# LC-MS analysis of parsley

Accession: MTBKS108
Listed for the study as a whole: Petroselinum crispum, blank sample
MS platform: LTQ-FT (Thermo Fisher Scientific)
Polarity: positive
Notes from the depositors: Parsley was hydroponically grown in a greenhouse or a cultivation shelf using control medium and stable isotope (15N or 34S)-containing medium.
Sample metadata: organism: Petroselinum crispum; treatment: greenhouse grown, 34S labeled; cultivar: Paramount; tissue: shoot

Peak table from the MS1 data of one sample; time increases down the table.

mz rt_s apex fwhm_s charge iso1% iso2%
371.3631 4636 2.8e4 22 1 28 -
839.5547 4639 2.2e4 79 1 38 -
637.3561 4639 2.0e4 38 - - -
529.2771 4642 2.5e4 21 - - -
545.2508 4642 1.9e4 21 - - -
327.0080 4642 1.7e4 38 - - -
372.2227 4646 1.2e5 27 1 23 8
489.2843 4646 9.1e4 29 1 32 -
355.1965 4646 6.3e4 23 1 19 -
524.3218 4646 4.3e4 34 1 31 -
265.1463 4646 2.1e4 23 - - -
672.3962 4646 1.7e4 40 - - -
373.1282 4649 1.9e4 18 - - -
329.0052 4649 1.6e4 34 - - -
183.0862 4657 1.2e5 1142 1 8 -
1106.8216 4657 3.3e4 19 2 109 -
301.2160 4657 1.9e4 33 - - -
1116.2996 4659 2.6e4 22 - - -
1106.5807 4659 1.9e4 16 2 212 -
1116.0462 4668 2.1e4 15 - - -
696.4145 4675 4.6e4 19 - - -
679.3907 4675 1.9e4 19 - - -
506.3319 4678 1.5e5 22 1 29 -
471.2941 4681 7.4e4 21 1 30 -
327.2550 4681 5.9e4 15 - - -
489.3100 4681 5.7e4 21 - - -
485.2868 4681 3.6e4 102 - - -
261.1118 4684 2.2e4 27 - - -
434.2527 4687 2.5e4 47 - - -
819.5258 4687 1.9e4 63 - - -
1072.8318 4687 1.5e4 18 - - -
271.0601 4693 1.6e4 136 - - -
168.0780 4699 2.7e4 27 - - -
502.3190 4699 2.5e4 33 - - -
417.2287 4699 2.1e4 24 - - -
652.1574 4699 1.9e4 105 - - -
226.1437 4699 1.9e4 32 - - -
955.5772 4703 4.9e4 15 - - -
269.1170 4703 3.4e4 42 - - -
1129.9638 4707 2.3e4 23 3 121 -
